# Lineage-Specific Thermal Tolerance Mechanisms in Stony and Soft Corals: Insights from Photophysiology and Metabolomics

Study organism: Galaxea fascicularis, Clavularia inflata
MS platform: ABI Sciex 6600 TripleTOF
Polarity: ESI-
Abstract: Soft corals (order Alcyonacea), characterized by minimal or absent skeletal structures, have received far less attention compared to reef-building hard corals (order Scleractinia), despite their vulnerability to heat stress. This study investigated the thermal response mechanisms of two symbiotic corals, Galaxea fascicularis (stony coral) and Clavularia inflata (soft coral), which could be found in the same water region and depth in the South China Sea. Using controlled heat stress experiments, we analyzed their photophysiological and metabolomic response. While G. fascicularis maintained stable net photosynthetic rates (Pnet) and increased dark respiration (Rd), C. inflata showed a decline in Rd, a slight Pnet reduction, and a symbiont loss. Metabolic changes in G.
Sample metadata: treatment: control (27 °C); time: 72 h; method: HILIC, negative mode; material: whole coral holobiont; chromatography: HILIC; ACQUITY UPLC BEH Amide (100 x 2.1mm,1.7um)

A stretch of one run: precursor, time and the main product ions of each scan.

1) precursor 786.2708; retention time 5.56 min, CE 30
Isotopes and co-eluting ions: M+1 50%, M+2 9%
| M/Z | INTENSITY |
| ----- | ----- |
| 786.2679 | 100 |
| 198.0863 | 72 |

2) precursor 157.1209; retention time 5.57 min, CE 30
| M/Z | INTENSITY |
| ----- | ----- |
| 59.0141 | 100 |

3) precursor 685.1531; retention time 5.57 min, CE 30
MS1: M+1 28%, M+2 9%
| M/Z | INTENSITY |
| ----- | ----- |
| 587.1765 | 100 |

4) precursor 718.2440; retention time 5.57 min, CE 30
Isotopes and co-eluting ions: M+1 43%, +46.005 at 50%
| M/Z | INTENSITY |
| ----- | ----- |
| 587.1772 | 100 |
| 130.0606 | 13 |

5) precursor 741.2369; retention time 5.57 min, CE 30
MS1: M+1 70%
| M/Z | INTENSITY |
| ----- | ----- |
| 587.1854 | 100 |
| 587.1646 | 61 |

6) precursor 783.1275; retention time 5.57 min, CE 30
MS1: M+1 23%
| M/Z | INTENSITY |
| ----- | ----- |
| 587.1808 | 100 |
| 723.1302 | 55 |
| 587.1517 | 19 |

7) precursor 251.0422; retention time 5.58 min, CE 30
| M/Z | INTENSITY |
| ----- | ----- |
| 112.0389 | 100 |

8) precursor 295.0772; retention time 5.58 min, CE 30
| M/Z | INTENSITY |
| ----- | ----- |
| 132.9348 | 100 |
| 59.0141 | 80 |
| 59.0187 | 27 |

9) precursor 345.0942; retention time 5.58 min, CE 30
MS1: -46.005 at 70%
| M/Z | INTENSITY |
| ----- | ----- |
| 220.8836 | 100 |

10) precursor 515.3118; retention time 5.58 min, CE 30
| M/Z | INTENSITY |
| ----- | ----- |
| 515.3192 | 100 |
| 328.9299 | 21 |
| 471.3009 | 21 |
| 485.3094 | 13 |
| 497.2840 | 7 |
| 497.3153 | 2 |

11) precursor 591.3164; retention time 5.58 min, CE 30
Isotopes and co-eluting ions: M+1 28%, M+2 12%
| M/Z | INTENSITY |
| ----- | ----- |
| 587.1790 | 100 |
| 591.3131 | 70 |

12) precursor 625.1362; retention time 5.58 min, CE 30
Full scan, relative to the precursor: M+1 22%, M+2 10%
| M/Z | INTENSITY |
| ----- | ----- |
| 625.1298 | 100 |
| 625.1951 | 40 |
